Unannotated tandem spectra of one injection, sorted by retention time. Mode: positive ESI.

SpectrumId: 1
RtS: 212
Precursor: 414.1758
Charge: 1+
mzs: [229.1227,269.1173,271.1333,273.1121,287.1280,297.1122,297.1489,315.1228,315.1591,319.1173,333.0963,333.1336,343.1177,343.1546,351.1438,361.1281,361.1653,379.1003,379.1385,379.1761,396.1622,397.1505]
intensities: [19,22,17,21,26,20,17,44,24,18,17,60,38,24,33,83,29,17,100,17,30,55]

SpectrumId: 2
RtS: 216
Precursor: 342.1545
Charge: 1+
mzs: [173.0963,191.1063,201.0912,215.1069,217.1221,219.1012,233.1173,243.1015,261.1119,264.1214,271.0948,274.1650,278.1029,278.1382,279.1226,289.1049,296.1474,306.1330,307.1174,324.1053,324.1427,325.1283]
intensities: [14,13,15,23,20,18,24,27,60,15,14,25,14,16,40,51,15,25,100,28,51,99]

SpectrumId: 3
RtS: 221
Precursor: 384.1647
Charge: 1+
mzs: [215.1068,241.1226,243.1017,257.1175,259.1338,261.1124,275.1281,285.1125,285.1487,289.1070,303.1228,303.1592,313.1074,321.1332,331.1179,331.1544,348.1466,349.1279,349.1651,366.1562,367.1391,384.1608]
intensities: [17,14,15,24,13,13,17,29,14,13,48,14,17,35,56,18,22,100,16,39,74,51]

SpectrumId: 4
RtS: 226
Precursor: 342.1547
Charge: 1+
mzs: [173.0960,191.1070,201.0910,203.1067,215.1069,217.1223,219.1012,233.1173,243.1017,247.0962,260.1287,261.1122,278.1034,278.1384,279.1219,289.1053,306.1333,307.1175,324.1070,324.1431,325.1287,342.1579]
intensities: [11,13,15,11,24,19,14,18,24,14,16,53,12,17,45,43,25,98,16,47,93,100]

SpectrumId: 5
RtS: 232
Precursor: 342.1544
mzs: [103.0390,117.0547,173.0960,201.0909,215.1069,217.1225,219.1020,233.1174,243.1017,247.0959,261.1121,263.1261,278.1382,279.1223,289.1048,289.1410,306.1326,307.1177,324.1062,324.1420,325.1278,342.1591]
intensities: [14,59,13,12,23,29,17,23,27,13,52,12,15,43,39,12,21,100,13,41,86,56]

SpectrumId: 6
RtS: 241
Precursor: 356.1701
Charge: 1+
mzs: [187.1117,215.1069,229.1223,231.1386,233.1169,247.1329,257.1173,261.1123,275.1278,285.1118,292.1212,293.1021,293.1387,303.1227,320.1155,320.1508,321.0966,321.1326,338.1245,338.1613,339.1074,339.1444]
intensities: [11,16,22,12,12,15,28,13,50,16,11,13,29,56,14,14,21,100,24,21,17,84]

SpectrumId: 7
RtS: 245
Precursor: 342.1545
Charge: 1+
mzs: [173.0959,191.1066,201.0913,215.1068,217.1222,219.1022,233.1174,243.1017,247.0961,261.1122,264.1224,278.1406,279.1225,289.1071,289.1429,306.1357,307.1176,307.1534,324.1088,324.1450,325.1281,342.1588]
intensities: [12,12,12,23,18,18,27,22,12,60,14,15,65,40,12,18,93,12,13,38,100,52]

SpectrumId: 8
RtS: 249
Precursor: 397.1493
mzs: [215.1064,227.1071,229.1220,231.1015,241.1225,245.1172,269.1173,271.1331,273.1124,287.1280,315.1229,315.1590,333.1343,343.1176,343.1548,351.1437,361.1292,361.1669,362.1242,379.1379,380.1332,397.1527]
intensities: [36,41,34,35,39,41,41,35,54,58,81,40,85,39,38,41,86,39,40,100,47,92]

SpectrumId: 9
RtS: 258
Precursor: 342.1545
mzs: [171.1167,173.0961,191.1066,201.0909,215.1069,217.1225,219.1018,233.1174,243.1017,247.0960,261.1130,278.1409,279.1224,289.1082,289.1439,306.0989,306.1364,307.1178,307.1540,324.1463,324.1816,325.1278]
intensities: [11,13,14,14,22,18,17,22,23,11,53,15,56,41,14,20,18,100,16,36,12,85]

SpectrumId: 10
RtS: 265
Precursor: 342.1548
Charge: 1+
mzs: [173.0960,175.1116,191.1067,201.0909,215.1069,217.1225,219.1019,233.1173,243.1019,247.0964,261.1122,265.1071,278.1409,279.1227,289.1071,289.1426,306.1364,307.1180,307.1537,324.1445,325.1281,342.1516]
intensities: [11,11,12,12,22,20,15,23,20,19,52,16,12,65,42,12,17,96,18,36,100,79]

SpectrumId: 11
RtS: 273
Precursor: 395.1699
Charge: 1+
mzs: [199.1118,215.1069,229.1223,243.1013,243.1380,257.1170,271.1328,285.1124,285.1483,313.1068,313.1436,317.1391,331.1173,331.1547,341.1384,349.1286,349.1663,359.1120,359.1498,377.1233,377.1626,395.1743]
intensities: [34,35,38,34,35,34,49,39,52,39,74,35,55,83,39,38,34,41,87,56,95,100]

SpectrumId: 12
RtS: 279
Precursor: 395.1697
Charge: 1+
mzs: [215.1069,225.1275,229.1223,243.1019,243.1382,257.1173,271.1331,285.1126,285.1485,299.1282,303.1230,313.1072,313.1438,331.1181,331.1549,341.1389,349.1287,349.1667,359.1501,377.1228,377.1627,395.1751]
intensities: [41,36,41,33,37,41,54,46,55,37,37,35,79,51,80,43,37,36,85,51,97,100]

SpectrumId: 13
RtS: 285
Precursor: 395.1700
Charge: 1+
mzs: [229.1223,243.1014,243.1380,253.1228,257.1173,267.1381,271.1330,285.1126,285.1487,295.1330,303.1230,313.1437,317.1394,331.1172,331.1548,341.1387,349.1282,349.1664,359.1499,377.1229,377.1625,395.1735]
intensities: [41,38,41,41,39,43,60,41,59,39,37,95,40,56,98,52,38,42,88,57,100,94]

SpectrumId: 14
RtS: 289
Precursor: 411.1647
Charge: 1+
mzs: [203.1067,227.1069,241.1223,245.1167,255.1378,259.1329,269.1174,283.1329,287.1278,301.1436,311.1276,315.1229,329.1384,333.1339,347.1496,357.1330,365.1606,375.1435,376.1433,393.1548,394.1536,411.1679]
intensities: [36,40,53,35,40,38,51,60,59,62,41,47,88,44,100,49,38,97,49,84,51,77]

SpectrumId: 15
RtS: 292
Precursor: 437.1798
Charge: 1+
mzs: [173.0962,241.1223,253.1228,267.1381,271.1332,295.1332,299.1280,309.1491,313.1436,327.1228,327.1594,337.1437,355.1545,359.1506,373.1274,373.1658,383.1472,391.1827,401.1620,419.1317,419.1785,437.1858]
intensities: [24,26,28,28,24,30,26,33,37,27,45,28,62,26,27,56,39,24,59,33,65,100]

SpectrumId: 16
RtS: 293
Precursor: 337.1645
mzs: [157.1012,171.1167,185.1323,187.1118,203.1066,217.1222,227.1070,229.1222,231.1013,231.1375,245.1172,255.1014,255.1379,273.1125,273.1486,291.1230,291.1594,301.1074,301.1438,319.1182,319.1551,337.1680]
intensities: [44,45,40,46,48,48,48,41,57,44,68,40,47,90,96,73,40,52,73,96,90,100]

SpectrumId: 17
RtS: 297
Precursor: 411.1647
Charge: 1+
mzs: [173.0962,227.1071,241.1226,255.1381,259.1330,269.1175,283.1330,285.1486,287.1281,301.1435,311.1281,315.1230,329.1386,333.1337,347.1494,357.1333,365.1604,375.1424,376.1434,393.1552,394.1543,411.1679]
intensities: [43,48,50,44,44,46,58,40,63,70,56,44,100,41,96,54,41,95,50,94,49,68]

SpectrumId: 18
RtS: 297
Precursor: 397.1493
mzs: [215.1071,227.1076,229.1223,231.1016,241.1225,245.1174,259.1330,269.1175,273.1122,287.1281,305.1387,315.1225,315.1591,333.1335,333.1699,343.1539,351.1421,361.1279,361.1655,379.1395,379.1775,397.1450]
intensities: [47,46,48,44,52,57,47,50,59,80,48,86,73,100,54,50,58,79,69,89,48,87]

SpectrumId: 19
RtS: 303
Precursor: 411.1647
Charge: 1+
mzs: [173.0960,227.1072,241.1225,245.1168,255.1380,269.1175,283.1329,287.1280,301.1434,305.1385,311.1277,315.1228,329.1383,333.1337,347.1493,357.1332,365.1611,375.1442,376.1421,393.1540,394.1545,411.1684]
intensities: [39,40,49,41,47,53,56,64,75,39,48,48,86,44,98,50,47,94,46,100,44,73]

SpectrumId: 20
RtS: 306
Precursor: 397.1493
mzs: [173.0960,187.1118,227.1070,229.1222,241.1228,259.1329,269.1174,273.1124,287.1280,297.1484,305.1386,315.1227,315.1591,319.1176,333.1333,333.1703,343.1542,351.1445,361.1275,361.1652,379.1391,379.1764]
intensities: [49,47,50,52,48,46,50,75,70,52,48,83,92,47,100,63,56,57,77,75,82,55]

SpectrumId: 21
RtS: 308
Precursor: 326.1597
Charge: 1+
mzs: [119.0855,138.0661,159.1168,165.0183,169.0495,203.1067,205.1224,215.1068,217.1223,219.1380,233.1171,245.1172,248.1279,262.1449,263.1278,273.1120,276.1230,277.1070,291.1224,294.1334,308.1495,309.1329]
intensities: [11,32,9,13,35,9,8,8,12,22,12,18,23,16,24,11,100,16,37,28,40,47]

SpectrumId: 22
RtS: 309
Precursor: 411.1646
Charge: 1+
mzs: [173.0960,227.1071,241.1224,255.1380,259.1330,269.1176,273.1124,283.1330,287.1280,301.1435,311.1276,315.1228,329.1382,333.1333,347.1488,357.1331,365.1597,375.1444,376.1436,393.1533,394.1530,411.1677]
intensities: [37,38,51,40,42,45,37,57,64,77,41,50,100,48,99,52,48,88,43,95,48,81]

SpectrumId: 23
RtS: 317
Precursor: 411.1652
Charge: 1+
mzs: [227.1077,229.1224,241.1226,255.1396,259.1331,269.1186,283.1347,287.1294,301.1453,305.1406,311.1295,315.1245,329.1405,333.1356,347.1513,357.1355,365.1626,375.1461,376.1432,393.1539,394.1520,411.1681]
intensities: [37,39,44,37,37,42,51,64,68,43,44,43,88,48,100,51,48,92,47,96,37,89]

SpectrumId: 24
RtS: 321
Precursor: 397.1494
mzs: [173.0959,229.1229,245.1173,269.1518,273.1469,287.1261,287.1621,297.1466,301.1417,305.1368,315.1208,315.1573,333.1312,333.1682,343.1520,351.1419,361.1255,361.1635,362.1286,379.1357,379.1738,397.1449]
intensities: [40,40,44,40,46,58,38,41,39,43,63,85,100,67,54,56,64,68,43,62,60,80]

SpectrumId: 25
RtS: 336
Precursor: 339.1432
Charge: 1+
mzs: [119.0856,159.1169,173.0961,187.1117,201.1273,215.1069,219.1019,229.1224,231.1381,233.1172,247.1328,257.1171,261.1122,275.1277,275.1636,279.1223,293.1382,303.1224,303.1589,321.1330,321.1695,339.1416]
intensities: [7,7,6,9,6,8,6,9,7,8,9,8,7,18,7,9,12,11,6,17,7,100]

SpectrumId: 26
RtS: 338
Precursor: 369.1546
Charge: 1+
mzs: [199.1116,203.1068,217.1223,231.1380,241.1228,245.1174,259.1331,263.1281,273.1123,277.1436,287.1281,287.1639,291.1227,305.1386,315.1225,323.1487,333.1332,333.1699,334.1365,351.1442,352.1465,369.1515]
intensities: [32,36,45,38,41,59,73,35,34,46,81,42,48,100,38,51,71,34,39,92,32,53]

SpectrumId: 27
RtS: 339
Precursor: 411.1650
mzs: [227.1075,241.1228,255.1384,259.1332,269.1176,273.1124,283.1331,287.1281,301.1438,315.1229,329.1385,329.1753,333.1334,347.1491,357.1330,365.1589,375.1438,375.1812,376.1441,393.1541,394.1545,411.1682]
intensities: [42,48,47,42,51,42,48,72,71,47,90,53,46,100,43,57,74,51,56,96,59,78]

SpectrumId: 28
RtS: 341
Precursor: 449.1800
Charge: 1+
mzs: [107.0855,109.0648,119.0857,173.0961,267.1383,279.1379,297.1487,307.1328,321.1488,325.1435,339.1594,343.1538,353.1384,357.1703,367.1539,367.1918,371.1495,385.1635,389.1589,403.1756,413.1541,431.1683]
intensities: [35,34,34,33,31,31,33,33,33,42,62,33,33,33,61,43,40,85,31,51,64,100]

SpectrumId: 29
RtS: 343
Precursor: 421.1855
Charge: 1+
mzs: [157.1013,171.1169,225.1276,255.1381,269.1540,283.1331,297.1491,311.1643,315.1593,325.1439,329.1750,339.1595,343.1552,357.1324,357.1704,367.1547,375.1434,375.1812,385.1652,403.1368,403.1768,421.1898]
intensities: [22,21,21,22,23,24,33,40,26,21,31,55,25,30,62,23,24,36,43,34,63,100]

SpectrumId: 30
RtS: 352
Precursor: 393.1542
mzs: [157.1014,227.1074,241.1225,255.1378,269.1169,269.1530,283.1327,283.1686,285.1483,287.1275,301.1431,311.1273,311.1640,315.1224,329.1377,329.1749,347.1486,357.1321,357.1702,375.1436,375.1814,393.1520]
intensities: [12,12,17,19,17,13,21,16,12,18,21,20,21,12,35,24,25,22,20,40,20,100]

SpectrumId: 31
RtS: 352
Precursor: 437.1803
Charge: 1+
mzs: [123.0804,173.0961,229.1226,253.1239,267.1382,285.1489,295.1331,309.1487,313.1436,327.1593,331.1535,337.1432,345.1704,355.1540,355.1915,359.1488,373.1649,377.1599,383.1451,391.1751,401.1564,419.1697]
intensities: [30,32,30,31,38,35,33,38,53,47,37,30,35,67,30,36,100,33,32,46,67,87]

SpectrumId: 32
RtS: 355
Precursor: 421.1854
mzs: [119.0857,225.1277,241.1227,255.1385,269.1537,283.1329,293.1538,297.1488,311.1642,315.1595,329.1752,339.1592,343.1542,357.1324,357.1703,367.1547,375.1425,375.1813,385.1649,403.1356,403.1753,421.1896]
intensities: [21,20,20,23,23,22,22,30,44,25,28,48,29,24,66,23,22,31,45,20,65,100]

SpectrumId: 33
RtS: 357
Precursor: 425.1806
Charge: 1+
mzs: [107.0855,123.0804,165.0910,255.1383,269.1539,273.1487,283.1332,297.1487,301.1435,315.1591,329.1387,343.1541,343.1911,344.1567,347.1492,361.1649,371.1458,379.1775,389.1598,390.1615,407.1696,408.1706]
intensities: [44,44,44,50,44,50,60,55,69,67,69,99,45,45,59,100,55,71,98,74,92,66]

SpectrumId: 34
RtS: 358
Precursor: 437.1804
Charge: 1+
mzs: [119.0856,173.0961,225.1278,267.1379,271.1331,285.1484,299.1644,309.1483,313.1434,327.1594,331.1541,337.1431,341.1381,355.1541,355.1915,359.1491,373.1646,373.2026,383.1447,391.1753,401.1557,419.1672]
intensities: [37,37,37,47,39,40,37,53,60,71,42,41,40,92,42,51,93,37,48,59,77,100]

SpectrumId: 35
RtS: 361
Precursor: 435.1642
mzs: [107.0856,173.0961,283.1680,297.1478,307.1683,311.1632,325.1424,325.1790,329.1736,343.1526,343.1897,353.1361,353.1740,371.1470,371.1853,381.1719,389.1543,399.1411,399.1859,417.1440,417.2024,435.1611]
intensities: [8,8,9,9,9,12,10,12,9,11,9,10,17,16,18,10,12,10,18,19,14,100]

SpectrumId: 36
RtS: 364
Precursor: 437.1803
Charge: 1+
mzs: [133.1012,225.1280,229.1222,267.1381,269.1537,285.1490,295.1332,309.1486,313.1436,327.1593,331.1537,345.1703,355.1541,355.1910,359.1471,373.1645,373.2031,383.1447,391.1742,401.1545,419.1664,437.1834]
intensities: [13,12,14,15,13,15,15,16,22,19,13,13,27,17,14,29,13,16,17,20,35,100]

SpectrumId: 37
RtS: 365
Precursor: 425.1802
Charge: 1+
mzs: [121.1012,123.0804,157.1013,173.0965,241.1224,255.1379,283.1329,297.1486,301.1435,315.1594,325.1432,329.1384,343.1539,343.1909,347.1492,361.1651,371.1461,379.1775,389.1557,390.1620,407.1686,408.1729]
intensities: [43,46,45,44,48,54,54,63,69,72,46,61,91,53,56,100,56,55,80,80,97,51]

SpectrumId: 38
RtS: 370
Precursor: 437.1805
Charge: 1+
mzs: [119.0854,187.1120,267.1380,281.1538,285.1488,295.1329,309.1487,313.1439,327.1591,331.1540,345.1700,355.1539,355.1916,359.1493,373.1647,373.2025,383.1440,391.1755,401.1535,401.1981,419.1664,437.1843]
intensities: [17,15,17,15,19,16,16,21,24,18,15,32,20,20,37,16,18,24,29,17,44,100]

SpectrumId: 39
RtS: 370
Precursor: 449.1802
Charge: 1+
mzs: [107.0856,109.0649,119.0855,157.1011,161.0960,297.1488,311.1643,325.1434,325.1807,339.1591,343.1532,367.1535,367.1909,371.1466,385.1642,385.2026,389.1560,403.1719,413.1512,413.1981,431.1652,449.1835]
intensities: [9,9,9,9,9,10,10,11,9,16,10,14,13,10,21,14,9,17,14,11,26,100]

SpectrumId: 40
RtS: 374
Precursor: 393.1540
mzs: [185.1324,241.1224,255.1380,269.1177,269.1537,283.1330,283.1692,287.1280,287.1638,301.1436,311.1275,311.1642,315.1592,329.1383,329.1754,347.1489,347.1859,357.1324,357.1703,375.1430,375.1810,393.1521]
intensities: [12,14,16,14,17,16,16,14,13,17,15,21,12,27,31,19,15,18,23,31,28,100]

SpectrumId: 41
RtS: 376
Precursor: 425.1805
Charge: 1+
mzs: [107.0856,243.1387,255.1378,283.1330,297.1487,301.1439,315.1592,325.1433,329.1385,343.1540,343.1911,344.1576,347.1489,361.1648,371.1457,379.1764,389.1550,389.1978,390.1603,407.1678,408.1719,425.1864]
intensities: [52,44,57,51,60,75,58,42,55,92,43,54,49,98,44,53,89,43,71,97,50,100]

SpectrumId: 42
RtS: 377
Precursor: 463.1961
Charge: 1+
mzs: [107.0857,119.0856,133.1013,145.1010,161.0960,171.1169,189.0909,253.1240,293.1538,311.1634,321.1483,335.1645,339.1597,353.1747,357.1692,371.1858,381.1696,399.1777,417.1929,427.1693,445.1851,463.1992]
intensities: [14,18,14,14,14,14,14,13,15,14,14,15,17,20,14,15,29,37,19,26,31,100]

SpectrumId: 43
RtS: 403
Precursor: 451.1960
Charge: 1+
mzs: [95.0856,107.0853,119.0858,121.1012,133.1012,145.1010,157.1012,159.1174,161.0958,171.1169,177.0911,327.1592,341.1752,355.1541,369.1690,369.2068,373.1642,387.1782,405.1906,415.1677,415.2145,433.1835]
intensities: [46,50,53,47,48,50,50,52,47,49,45,54,73,53,71,64,55,100,62,74,49,91]

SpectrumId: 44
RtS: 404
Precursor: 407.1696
mzs: [107.0856,171.1167,241.1230,255.1383,269.1535,283.1329,283.1688,297.1484,297.1845,301.1429,315.1588,325.1430,325.1800,329.1378,343.1532,343.1904,361.1641,371.1477,371.1858,389.1580,389.1968,407.1675]
intensities: [10,9,9,11,12,12,9,12,9,10,13,11,15,10,22,19,17,14,15,24,15,100]

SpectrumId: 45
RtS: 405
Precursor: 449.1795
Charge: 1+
mzs: [95.0855,107.0855,119.0857,121.1010,133.1013,171.1175,173.0963,311.1627,321.1839,325.1412,325.1784,339.1941,367.1516,367.1889,385.1619,385.2000,403.1701,413.1453,413.2034,431.1570,431.2080,449.1757]
intensities: [7,8,8,7,8,6,7,7,7,8,9,9,7,15,12,12,11,8,13,16,11,100]

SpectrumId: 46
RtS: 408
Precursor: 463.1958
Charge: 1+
mzs: [95.0856,107.0857,109.0648,119.0854,121.1012,133.1011,145.1013,159.1174,171.1170,203.1068,267.1380,339.1593,381.1660,381.2122,399.1758,399.2190,401.1952,417.1879,427.1641,427.2231,445.1808,463.2011]
intensities: [10,11,10,9,8,10,9,8,8,8,8,11,13,10,14,9,9,12,9,10,25,100]

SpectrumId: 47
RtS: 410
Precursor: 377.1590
mzs: [157.1012,171.1169,225.1276,229.1227,243.1384,253.1220,257.1540,267.1378,271.1330,271.1689,285.1482,285.1845,299.1278,313.1432,313.1798,331.1533,331.1904,341.1378,341.1751,359.1479,359.1860,377.1572]
intensities: [7,6,7,7,7,8,8,8,11,7,13,8,8,15,13,15,10,7,9,21,12,100]

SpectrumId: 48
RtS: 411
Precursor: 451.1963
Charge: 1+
mzs: [95.0857,107.0855,109.0648,119.0855,121.1011,133.1015,159.1169,161.0963,171.1169,173.0961,309.1484,327.1595,341.1752,369.1690,369.2069,387.1764,387.2234,405.1907,415.1670,415.2143,433.1820,451.2015]
intensities: [12,16,12,16,14,13,12,12,12,13,11,12,16,16,17,18,15,15,18,12,28,100]

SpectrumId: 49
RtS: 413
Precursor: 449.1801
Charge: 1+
mzs: [107.0854,119.0855,121.1014,133.1012,161.0966,171.1172,269.1520,297.1470,325.1786,339.1575,339.1944,367.1887,371.1835,385.1535,385.2052,395.1872,403.1671,413.1533,413.2019,431.1558,431.2068,449.1751]
intensities: [9,9,8,8,8,8,8,7,9,8,10,15,8,9,18,7,10,7,13,18,15,100]

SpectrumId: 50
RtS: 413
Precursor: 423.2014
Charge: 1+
mzs: [95.0856,107.0856,109.1011,119.0855,133.1011,135.0805,157.1013,161.0961,281.1550,285.1501,295.1703,299.1653,313.1809,327.1609,341.1761,359.1868,369.1706,377.1985,387.1812,405.1526,405.1951,423.2049]
intensities: [34,32,31,29,31,29,31,29,29,31,33,43,53,38,64,86,29,47,67,32,72,100]

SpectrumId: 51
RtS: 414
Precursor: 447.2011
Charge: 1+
mzs: [107.0856,109.0648,119.0860,121.1012,133.1014,145.1014,159.1169,211.1120,281.1541,323.1646,337.1802,341.1747,355.1909,365.1750,369.1685,383.1855,385.2027,387.1794,401.1965,411.1776,429.1926,447.2045]
intensities: [10,9,11,10,10,11,11,9,9,10,10,13,14,15,11,26,10,10,20,13,28,100]

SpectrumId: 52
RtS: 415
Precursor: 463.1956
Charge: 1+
mzs: [95.0857,107.0856,109.0649,119.0858,121.0650,121.1010,135.0808,145.1010,161.0959,339.1590,353.1750,381.1638,381.2120,399.1749,399.2277,401.1952,417.1870,427.1712,427.2228,445.1784,445.2290,463.1997]
intensities: [8,11,8,10,8,9,8,8,10,10,11,10,11,15,10,9,8,8,11,16,9,100]

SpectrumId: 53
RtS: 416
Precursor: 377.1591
mzs: [171.1166,225.1279,239.1435,243.1376,267.1374,271.1328,271.1687,285.1482,285.1841,295.1325,295.1688,299.1273,313.1430,313.1796,315.1575,331.1533,331.1904,341.1377,341.1746,359.1479,359.1854,377.1569]
intensities: [8,7,7,7,7,8,7,11,9,7,7,7,15,14,7,15,10,9,9,21,13,100]

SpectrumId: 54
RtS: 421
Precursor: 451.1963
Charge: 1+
mzs: [95.0856,107.0857,119.0855,121.1013,123.0804,133.1011,157.1013,171.1166,313.1432,327.1593,341.1749,351.1962,369.1673,369.2122,387.1764,387.2269,397.2060,405.1884,415.1666,415.2143,433.1792,451.2020]
intensities: [14,19,17,17,14,17,15,15,14,22,19,16,26,14,29,15,15,20,24,18,29,100]

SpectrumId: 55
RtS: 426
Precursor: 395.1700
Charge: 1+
mzs: [107.0856,119.0856,171.1168,243.1388,257.1536,271.1328,271.1684,285.1480,285.1844,303.1589,313.1429,313.1796,317.1378,331.1532,331.1901,341.1748,349.1642,359.1480,359.1855,377.1582,377.1962,395.1664]
intensities: [25,27,26,29,25,27,27,38,27,31,32,40,24,59,48,23,34,30,37,52,34,100]

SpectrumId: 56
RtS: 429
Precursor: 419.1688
mzs: [105.0699,107.0856,157.1014,211.1483,267.1361,281.1515,295.1676,309.1465,309.1831,327.1577,327.1906,337.1780,355.1514,355.1884,373.1600,373.2052,375.1785,383.1883,387.1413,401.1550,401.1946,419.1646]
intensities: [4,5,4,4,4,4,4,5,5,5,5,6,5,11,6,7,5,7,5,11,9,100]

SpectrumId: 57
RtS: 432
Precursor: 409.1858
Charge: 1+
mzs: [107.0855,119.0854,121.1012,229.1220,243.1380,267.1383,281.1540,285.1485,299.1645,303.1590,313.1437,317.1750,327.1587,327.1959,331.1541,345.1699,345.2066,363.1788,373.1639,373.2018,391.1723,409.1893]
intensities: [18,19,20,19,19,18,19,28,29,20,21,21,30,24,21,46,19,26,35,23,51,100]

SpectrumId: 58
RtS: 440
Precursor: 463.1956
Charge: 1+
mzs: [95.0855,107.0856,121.1013,133.1010,135.0806,145.1013,157.1011,159.1171,171.1174,173.0960,293.1532,339.1583,353.2122,381.2064,399.1713,399.2241,401.1942,427.1608,427.2216,445.1720,445.2347,463.1934]
intensities: [8,11,8,9,8,9,7,7,7,7,7,7,8,12,10,12,7,7,9,8,9,100]

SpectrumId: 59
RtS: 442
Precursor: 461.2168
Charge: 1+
mzs: [95.0855,105.0698,107.0857,119.0856,121.1011,145.1011,159.1170,173.0962,189.0908,229.1226,337.1794,351.1969,355.1900,379.1884,383.1853,397.2021,415.2130,417.1885,425.1957,443.1598,443.2102,461.2213]
intensities: [10,10,14,19,12,14,13,10,10,11,10,14,11,18,10,26,13,11,17,11,29,100]

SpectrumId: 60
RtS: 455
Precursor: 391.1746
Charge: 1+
mzs: [95.0854,149.0235,159.1172,167.0340,239.1441,267.1380,281.1531,285.1481,299.1640,299.2004,309.1849,313.1435,327.1581,327.1956,345.1694,345.2061,347.1837,355.1532,355.1912,373.1632,373.2017,391.1726]
intensities: [5,92,5,7,5,5,5,6,6,9,6,5,9,12,9,8,5,7,8,16,10,100]

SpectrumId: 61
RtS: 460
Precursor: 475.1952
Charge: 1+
mzs: [95.0855,105.0696,107.0855,109.1012,119.0855,121.1015,123.0804,133.1009,145.1016,157.1013,159.1171,191.1068,211.1124,365.2116,393.2084,411.2195,429.2284,431.2063,439.2115,443.1678,457.2276,475.1926]
intensities: [9,7,9,6,7,10,7,9,6,7,7,6,6,7,9,9,6,8,7,6,13,100]

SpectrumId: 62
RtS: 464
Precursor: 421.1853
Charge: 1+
mzs: [95.0857,107.0856,119.0856,133.1013,159.1168,255.1376,269.1534,283.1686,311.1635,311.2006,339.1582,339.1942,357.1687,357.2065,359.1830,375.1760,385.1580,385.2061,389.1572,403.1677,403.2126,421.1825]
intensities: [7,7,7,8,8,7,7,7,7,9,7,8,13,11,9,7,10,9,8,17,10,100]

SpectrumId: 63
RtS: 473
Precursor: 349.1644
mzs: [95.0855,107.0854,133.1012,145.1013,157.1011,159.1171,171.1169,173.1324,239.1426,243.1386,257.1541,267.1382,271.1342,285.1488,285.1848,303.1592,303.1953,313.1437,313.1804,331.1537,331.1906,349.1625]
intensities: [7,8,8,9,11,11,8,9,7,9,21,7,9,21,16,21,13,13,9,34,18,100]

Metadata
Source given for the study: environmental samples
Instrument: Q Exactive
Sample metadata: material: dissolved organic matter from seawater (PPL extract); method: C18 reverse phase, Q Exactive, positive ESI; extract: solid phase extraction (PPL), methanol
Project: Lab ETNP 2017 and 2018
